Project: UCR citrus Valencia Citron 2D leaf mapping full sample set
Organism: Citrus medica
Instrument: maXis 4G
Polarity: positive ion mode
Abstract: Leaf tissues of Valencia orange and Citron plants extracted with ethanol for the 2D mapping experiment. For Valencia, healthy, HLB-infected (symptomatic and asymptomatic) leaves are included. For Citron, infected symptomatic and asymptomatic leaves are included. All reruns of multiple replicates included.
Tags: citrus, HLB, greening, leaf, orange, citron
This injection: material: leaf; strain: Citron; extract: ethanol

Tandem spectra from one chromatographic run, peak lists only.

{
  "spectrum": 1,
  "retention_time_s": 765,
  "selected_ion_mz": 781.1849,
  "peakList": {"781.187": 100, "447.121": 9, "299.068": 8, "450.729": 7, "360.036": 6, "373.089": 6, "286.005": 5, "301.077": 5, "321.003": 5, "269.978": 5, "355.064": 5, "766.389": 5, "148.066": 4, "224.058": 4, "295.155": 4, "596.960": 4, "287.006": 4, "300.079": 4, "303.115": 4, "615.478": 4, "759.514": 4, "223.064": 4, "226.043": 4, "276.997": 4, "285.014": 4, "299.048": 4, "433.079": 4, "506.119": 4}
}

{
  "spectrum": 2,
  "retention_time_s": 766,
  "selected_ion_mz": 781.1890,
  "peakList": {"781.191": 100, "372.096": 5, "371.099": 5, "356.079": 4, "445.119": 4, "504.113": 3, "299.063": 3, "285.010": 3, "693.988": 3, "373.100": 3, "359.038": 2, "355.059": 2, "223.064": 2, "297.084": 2, "361.014": 2, "430.093": 2, "594.860": 2, "357.070": 2, "506.098": 2, "322.221": 2, "137.063": 2, "522.166": 2, "250.971": 2, "325.165": 2, "223.085": 2, "203.054": 1, "779.486": 1, "240.928": 1}
}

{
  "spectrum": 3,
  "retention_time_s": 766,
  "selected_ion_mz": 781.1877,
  "peakList": {"781.192": 100, "372.097": 6, "281.053": 5, "371.108": 5, "430.084": 5, "357.064": 5, "301.064": 4, "355.069": 4, "223.063": 4, "447.118": 4, "505.103": 4, "297.089": 3, "360.036": 3, "375.086": 3, "225.049": 3, "300.057": 3, "356.077": 3, "445.124": 2, "285.006": 2, "365.344": 2, "286.008": 2, "298.087": 2, "277.106": 2, "299.055": 2, "448.369": 2, "206.869": 2, "87.981": 2, "446.124": 2}
}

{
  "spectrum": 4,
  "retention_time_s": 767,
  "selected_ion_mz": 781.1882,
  "peakList": {"781.190": 100, "373.094": 11, "298.085": 10, "503.105": 8, "430.097": 7, "226.040": 6, "101.066": 6, "213.975": 6, "354.985": 5, "215.997": 5, "268.990": 5, "225.070": 5, "425.713": 5, "550.435": 4, "342.966": 4, "371.105": 4, "547.746": 4, "283.043": 4, "494.866": 4, "445.119": 4, "224.064": 4, "410.181": 4, "267.088": 4, "372.095": 4, "465.254": 4, "568.785": 4, "777.438": 4, "301.063": 3}
}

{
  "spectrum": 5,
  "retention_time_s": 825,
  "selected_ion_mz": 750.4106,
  "peakList": {"709.381": 100, "710.387": 43, "711.384": 43, "712.384": 13, "693.354": 9, "695.351": 7, "694.343": 5, "333.071": 4, "713.394": 4, "331.144": 4, "255.076": 3, "709.461": 3, "487.189": 3, "299.012": 3, "638.290": 3, "471.151": 3, "253.106": 2, "269.129": 2, "473.173": 2, "655.331": 2, "475.155": 2, "317.004": 2, "443.208": 2, "711.137": 2, "191.145": 2, "331.047": 2, "555.753": 2, "696.354": 2}
}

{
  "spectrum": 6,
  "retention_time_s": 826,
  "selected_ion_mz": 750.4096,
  "peakList": {"709.381": 100, "711.380": 62, "710.387": 46, "712.384": 19, "693.349": 13, "331.145": 4, "219.096": 4, "489.186": 4, "695.369": 3, "750.411": 3, "694.363": 3, "471.149": 3, "677.318": 3, "711.304": 3, "713.441": 2, "409.227": 2, "317.035": 2, "713.398": 2, "333.053": 2, "487.179": 2, "175.117": 2, "387.221": 2, "315.053": 2, "696.350": 2, "474.155": 1, "695.329": 1, "653.323": 1, "679.321": 1}
}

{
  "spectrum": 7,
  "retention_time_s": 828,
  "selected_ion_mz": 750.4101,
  "peakList": {"709.382": 100, "711.381": 43, "710.386": 36, "712.384": 18, "693.349": 7, "694.353": 6, "471.156": 4, "331.145": 4, "713.390": 3, "695.358": 3, "473.142": 3, "653.316": 2, "696.354": 2, "489.184": 2, "333.070": 2, "487.188": 2, "387.215": 2, "335.062": 2, "315.058": 2, "713.337": 2, "431.111": 1, "472.159": 1, "269.099": 1, "147.112": 1, "750.405": 1, "637.310": 1, "459.128": 1, "317.042": 1}
}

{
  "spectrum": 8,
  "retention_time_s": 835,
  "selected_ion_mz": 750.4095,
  "peakList": {"709.381": 100, "711.378": 41, "710.380": 29, "693.360": 16, "712.385": 9, "696.351": 7, "694.359": 6, "713.390": 5, "331.152": 5, "203.065": 5, "471.147": 5, "333.067": 5, "451.140": 4, "387.202": 4, "473.163": 4, "506.191": 4, "299.022": 4, "487.174": 4, "161.051": 4, "332.147": 4, "441.292": 4, "265.156": 4, "307.990": 4, "424.123": 4, "268.978": 3, "711.156": 3, "209.138": 3, "388.218": 3}
}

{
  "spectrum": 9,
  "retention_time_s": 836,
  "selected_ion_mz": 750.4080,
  "peakList": {"709.383": 100, "710.385": 61, "711.378": 55, "712.400": 31, "693.374": 13, "693.333": 12, "488.180": 11, "115.076": 10, "167.083": 9, "319.029": 9, "695.349": 9, "345.130": 9, "677.338": 8, "709.761": 8, "191.102": 8, "317.032": 8, "550.283": 8, "269.096": 8, "80.949": 7, "317.057": 7, "311.143": 7, "351.126": 7, "538.229": 7, "747.315": 7, "385.151": 7, "409.209": 7, "465.719": 7, "654.303": 7}
}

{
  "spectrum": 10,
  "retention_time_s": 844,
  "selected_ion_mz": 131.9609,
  "peakList": {"121.965": 100, "131.962": 25, "123.965": 16}
}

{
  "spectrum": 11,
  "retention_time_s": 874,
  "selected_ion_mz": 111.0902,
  "peakList": {"111.089": 100, "97.010": 7, "106.016": 6, "109.016": 6}
}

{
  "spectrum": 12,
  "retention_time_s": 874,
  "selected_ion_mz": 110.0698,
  "peakList": {"110.071": 100, "88.005": 12, "100.948": 7}
}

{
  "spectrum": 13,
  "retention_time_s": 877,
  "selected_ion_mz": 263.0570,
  "peakList": {"181.004": 100, "204.019": 64, "144.980": 43, "121.965": 25, "183.004": 18, "146.980": 17, "162.991": 13, "145.985": 12, "191.001": 12, "162.013": 11, "149.970": 10, "182.007": 7, "163.154": 6, "239.101": 6, "242.026": 6, "123.964": 6, "133.073": 5, "202.023": 5, "131.961": 5, "141.976": 5, "205.038": 5, "122.964": 5, "241.015": 4, "188.997": 4, "205.015": 4, "212.999": 4, "220.139": 4, "207.019": 4}
}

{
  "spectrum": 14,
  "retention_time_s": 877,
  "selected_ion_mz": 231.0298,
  "peakList": {"171.992": 100, "148.977": 74, "173.994": 44, "158.972": 33, "231.031": 31, "150.973": 27, "184.889": 10, "220.883": 10, "148.089": 10, "189.989": 10, "138.985": 9, "189.109": 9, "159.971": 8, "174.078": 8, "180.999": 8, "121.966": 7, "173.965": 7, "172.984": 6, "131.961": 6, "187.888": 6, "173.083": 5, "191.029": 5, "189.018": 4, "140.995": 4}
}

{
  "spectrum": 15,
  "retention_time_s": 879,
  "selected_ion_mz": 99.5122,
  "peakList": {"97.009": 100, "88.003": 32, "98.008": 28, "89.001": 19, "83.993": 4, "97.065": 4, "74.937": 3, "78.890": 2}
}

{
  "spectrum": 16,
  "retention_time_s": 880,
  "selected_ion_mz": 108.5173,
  "peakList": {"98.013": 100, "97.009": 14, "106.014": 12, "98.945": 3}
}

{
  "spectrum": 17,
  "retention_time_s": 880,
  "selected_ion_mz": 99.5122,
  "peakList": {"97.009": 100, "88.005": 39, "98.007": 26, "89.002": 8, "79.998": 2, "93.001": 1, "90.089": 1, "78.998": 1, "88.987": 1, "74.947": 1, "76.935": 1}
}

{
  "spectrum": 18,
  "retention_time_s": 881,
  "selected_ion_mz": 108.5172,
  "peakList": {"98.013": 100, "97.010": 44, "96.008": 42, "87.005": 36, "107.017": 16, "98.937": 15, "104.973": 9, "105.078": 7, "89.902": 6}
}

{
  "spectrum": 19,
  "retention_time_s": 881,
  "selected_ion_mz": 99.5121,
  "peakList": {"97.009": 100, "88.004": 50, "98.007": 15, "89.002": 11, "96.011": 7, "79.000": 4, "97.070": 2, "97.060": 2, "83.996": 2}
}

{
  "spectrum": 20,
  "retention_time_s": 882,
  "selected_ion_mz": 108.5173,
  "peakList": {"96.009": 100, "87.004": 57, "98.012": 33, "105.016": 16, "77.998": 15, "86.008": 12, "95.009": 9, "80.933": 8, "106.014": 8, "106.033": 6, "91.981": 5, "98.950": 5, "88.951": 5, "100.009": 4, "85.005": 3, "92.951": 2, "99.946": 2, "86.906": 2}
}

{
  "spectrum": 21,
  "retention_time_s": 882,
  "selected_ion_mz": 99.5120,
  "peakList": {"97.009": 100, "96.010": 48, "87.002": 36, "88.002": 21, "77.998": 11, "98.006": 10, "88.020": 9, "89.007": 9, "78.997": 8, "83.999": 7, "90.935": 5, "97.060": 5, "81.028": 4}
}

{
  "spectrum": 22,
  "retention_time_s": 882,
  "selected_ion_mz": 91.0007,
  "peakList": {"88.004": 100, "88.023": 21, "87.002": 12, "85.023": 8, "89.002": 8, "91.002": 6, "78.997": 5}
}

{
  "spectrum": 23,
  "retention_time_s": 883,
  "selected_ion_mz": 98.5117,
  "peakList": {"96.008": 100, "87.003": 90, "97.009": 28, "77.997": 7, "86.007": 7, "88.007": 6, "96.940": 3, "78.032": 3, "95.071": 3, "95.010": 3, "87.918": 2, "93.004": 2, "96.126": 2, "85.021": 2, "96.064": 2}
}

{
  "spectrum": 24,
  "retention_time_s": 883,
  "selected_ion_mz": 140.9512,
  "peakList": {"140.951": 100, "98.976": 19, "116.984": 18, "131.973": 11, "126.975": 7, "99.918": 5, "139.040": 4, "84.929": 4, "132.966": 4, "118.033": 3, "118.967": 3, "136.932": 3, "126.937": 3, "130.968": 3, "99.952": 3, "90.948": 3, "116.940": 3, "98.953": 3, "88.952": 2, "113.962": 2, "111.964": 2, "131.948": 2, "116.101": 2}
}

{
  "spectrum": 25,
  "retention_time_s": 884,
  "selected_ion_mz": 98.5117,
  "peakList": {"87.004": 100, "96.009": 70, "86.007": 13, "88.003": 7, "97.010": 6, "77.999": 5, "88.022": 5, "94.007": 2, "90.945": 2, "79.017": 2, "95.010": 2, "87.116": 2, "90.988": 2, "78.995": 1, "88.954": 1, "78.052": 1, "74.942": 1}
}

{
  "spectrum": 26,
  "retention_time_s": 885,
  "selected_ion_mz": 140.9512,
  "peakList": {"140.951": 100, "131.973": 10, "100.945": 9, "113.966": 8, "98.976": 7, "90.947": 7, "116.990": 6, "128.951": 5, "125.960": 5, "132.963": 5, "83.934": 4, "113.932": 4, "88.930": 4, "122.960": 4, "115.962": 3, "134.993": 3, "97.968": 3, "116.939": 3, "106.968": 3, "112.953": 3, "108.966": 3, "129.954": 3, "111.953": 2, "101.939": 2, "114.985": 2, "126.972": 2, "99.945": 2, "117.956": 2}
}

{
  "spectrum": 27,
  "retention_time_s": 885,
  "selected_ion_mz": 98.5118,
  "peakList": {"87.004": 100, "96.009": 73, "97.009": 12, "78.000": 10, "90.946": 8, "88.003": 6, "86.004": 2, "88.020": 2, "79.000": 1, "79.017": 1, "80.948": 1}
}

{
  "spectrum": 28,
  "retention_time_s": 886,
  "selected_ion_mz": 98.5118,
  "peakList": {"87.003": 100, "96.009": 84, "78.000": 8, "86.005": 6, "93.002": 4, "88.025": 3, "90.947": 3, "88.010": 2, "95.009": 2, "82.996": 2, "93.870": 2, "87.080": 2, "85.023": 1}
}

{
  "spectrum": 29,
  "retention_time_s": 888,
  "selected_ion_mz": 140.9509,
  "peakList": {"140.951": 100, "131.975": 14, "119.951": 12, "90.946": 9, "98.975": 9, "118.017": 7, "116.988": 7, "101.940": 6, "113.962": 6, "120.019": 6, "83.929": 5, "132.976": 5, "117.936": 5, "114.983": 4}
}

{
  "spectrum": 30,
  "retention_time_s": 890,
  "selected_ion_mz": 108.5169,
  "peakList": {"87.004": 100, "96.008": 69, "97.029": 42, "95.010": 21, "106.033": 14, "97.013": 11, "99.949": 9, "98.005": 6, "86.005": 6, "79.998": 5, "105.014": 5, "77.999": 5, "97.982": 5}
}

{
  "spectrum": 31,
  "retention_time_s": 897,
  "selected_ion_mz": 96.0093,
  "peakList": {"87.005": 100, "96.008": 29, "90.946": 9, "82.998": 7}
}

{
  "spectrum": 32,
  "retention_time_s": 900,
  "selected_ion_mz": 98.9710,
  "peakList": {"87.004": 100, "96.010": 37, "77.999": 16, "97.009": 9, "86.006": 8, "90.947": 6, "88.003": 4, "79.020": 2, "82.991": 1, "89.002": 1, "92.011": 1, "81.929": 1, "89.939": 1}
}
